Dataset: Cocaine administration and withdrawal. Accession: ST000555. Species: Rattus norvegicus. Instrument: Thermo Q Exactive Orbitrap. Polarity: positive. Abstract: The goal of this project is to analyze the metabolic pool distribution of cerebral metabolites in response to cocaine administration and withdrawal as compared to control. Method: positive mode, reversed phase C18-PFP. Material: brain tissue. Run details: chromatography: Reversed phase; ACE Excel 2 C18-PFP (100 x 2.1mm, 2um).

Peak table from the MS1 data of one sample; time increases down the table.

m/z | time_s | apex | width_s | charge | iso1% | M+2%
470.3 | 324 | 3.5e4 | 4 | - | - | -
879.8 | 324 | 3.5e4 | 12 | - | - | -
246.1 | 324 | 3.1e4 | 6 | - | - | -
907.4 | 324 | 3.1e4 | 4 | 1 | 65 | -
476.2 | 324 | 3.5e4 | 3 | - | - | -
223.2 | 325 | 2.9e4 | 10 | - | - | -
368.3 | 325 | 9.7e4 | 2 | 1 | 31 | -
180.3 | 325 | 8.8e4 | 12 | - | - | -
631.3 | 325 | 5.4e4 | 5 | - | - | -
205.2 | 325 | 5.1e4 | 26 | - | - | -
373.3 | 325 | 4.4e4 | 2 | - | - | -
302.2 | 325 | 3.7e4 | 3 | - | - | -
603.8 | 325 | 3.2e4 | 6 | - | - | -
494.4 | 325 | 1.3e5 | 3 | 1 | 30 | -
378.3 | 325 | 7.3e4 | 5 | - | - | -
480.6 | 325 | 3.6e4 | 4 | - | - | -
203.1 | 325 | 3.5e4 | 6 | - | - | -
689.3 | 325 | 3.4e4 | 3 | - | - | -
316.1 | 326 | 6.3e4 | 3 | - | - | -
690.0 | 326 | 4.3e4 | 4 | - | - | -
516.3 | 326 | 3.9e4 | 3 | - | - | -
474.3 | 326 | 3.4e4 | 3 | - | - | -
714.2 | 326 | 1.2e5 | 2 | 1 | 55 | 15
101.2 | 326 | 1.2e5 | 23 | - | - | -
318.2 | 326 | 8.5e4 | 5 | 1 | 34 | -
719.5 | 326 | 7.0e4 | 2 | - | - | -
640.5 | 326 | 5.9e4 | 4 | 1 | 52 | -
317.4 | 326 | 5.4e4 | 2 | - | - | -
323.3 | 326 | 3.9e4 | 5 | - | - | -
766.5 | 326 | 3.6e4 | 5 | - | - | -
160.3 | 326 | 3.1e4 | 5 | - | - | -
679.7 | 327 | 8.2e4 | 3 | - | - | -
722.3 | 327 | 4.1e4 | 4 | 1 | 71 | -
596.4 | 327 | 3.7e4 | 4 | 1 | 60 | -
674.4 | 327 | 3.4e4 | 2 | - | - | -
727.7 | 327 | 3.2e4 | 5 | - | - | -
634.4 | 327 | 7.9e4 | 3 | 1 | 61 | -
586.3 | 327 | 3.9e4 | 5 | - | - | -
677.6 | 327 | 3.4e4 | 7 | - | - | -
385.3 | 327 | 3.3e4 | 4 | - | - | -
502.4 | 328 | 1.3e5 | 2 | 1 | 50 | -
546.4 | 328 | 1.1e5 | 2 | 1 | 55 | 20
590.4 | 328 | 1.1e5 | 2 | 1 | 43 | -
680.3 | 328 | 9.4e4 | 3 | - | - | -
544.4 | 328 | 7.9e4 | 3 | 1 | 57 | -
415.4 | 328 | 7.8e4 | 2 | 1 | 38 | -
551.4 | 328 | 7.8e4 | 2 | - | - | -
678.4 | 328 | 6.7e4 | 3 | - | - | -
459.4 | 328 | 6.6e4 | 2 | 1 | 46 | -
639.6 | 328 | 6.4e4 | 4 | - | - | -
371.3 | 328 | 6.1e4 | 3 | - | - | -
552.4 | 328 | 5.3e4 | 2 | - | - | -
595.5 | 328 | 5.3e4 | 4 | - | - | -
508.4 | 328 | 4.7e4 | 4 | - | - | -
498.3 | 328 | 4.5e4 | 5 | - | - | -
410.3 | 328 | 4.2e4 | 2 | - | - | -
454.4 | 328 | 3.8e4 | 3 | - | - | -
327.3 | 328 | 3.6e4 | 2 | - | - | -
326.3 | 328 | 3.1e4 | 2 | - | - | -
322.3 | 328 | 3.1e4 | 4 | - | - | -
463.4 | 328 | 8.9e4 | 2 | - | - | -
419.4 | 328 | 8.2e4 | 2 | 1 | 30 | -
458.3 | 328 | 7.9e4 | 2 | - | - | -
414.2 | 328 | 6.1e4 | 2 | - | - | -
542.4 | 328 | 5.8e4 | 4 | - | - | -
689.5 | 328 | 3.8e4 | 7 | - | - | -
103.3 | 328 | 3.4e4 | 5 | - | - | -
269.2 | 328 | 3.2e4 | 3 | - | - | -
399.4 | 328 | 1.3e5 | 2 | 1 | 34 | -
478.3 | 328 | 1.3e5 | 2 | 1 | 33 | -
520.4 | 328 | 1.3e5 | 2 | - | - | -
377.2 | 328 | 4.9e4 | 2 | - | - | -
288.7 | 328 | 4.9e4 | 5 | - | - | -
500.4 | 328 | 4.5e4 | 3 | - | - | -
282.2 | 329 | 1.1e5 | 2 | - | - | -
264.3 | 329 | 9.9e4 | 2 | - | - | -
594.1 | 329 | 8.2e4 | 2 | - | - | -
569.2 | 329 | 7.1e4 | 2 | 1 | 55 | -
534.1 | 329 | 5.9e4 | 2 | - | - | -
516.3 | 329 | 4.2e4 | 3 | - | - | -
511.9 | 329 | 3.7e4 | 3 | - | - | -
614.4 | 329 | 3.4e4 | 10 | - | - | -
574.3 | 329 | 2.9e4 | 4 | - | - | -
605.7 | 330 | 1.5e5 | 3 | - | - | -
272.4 | 330 | 1.4e5 | 2 | 1 | 30 | 22
265.1 | 330 | 5.9e4 | 3 | - | - | -
290.1 | 330 | 5.5e4 | 2 | - | - | -
469.4 | 330 | 5.1e4 | 3 | - | - | -
376.3 | 330 | 5.0e4 | 5 | - | - | -
620.3 | 330 | 4.1e4 | 2 | - | - | -
532.8 | 330 | 3.7e4 | 2 | - | - | -
567.3 | 330 | 3.1e4 | 10 | - | - | -
375.3 | 330 | 1.0e5 | 2 | - | - | -
443.5 | 330 | 5.3e4 | 7 | - | - | -
353.3 | 330 | 3.6e4 | 7 | - | - | -
487.7 | 330 | 3.0e4 | 5 | - | - | -
421.4 | 330 | 3.0e4 | 2 | - | - | -
196.9 | 331 | 4.7e4 | 5 | - | - | -
429.4 | 331 | 3.8e4 | 8 | - | - | -
492.1 | 331 | 3.3e4 | 9 | - | - | -
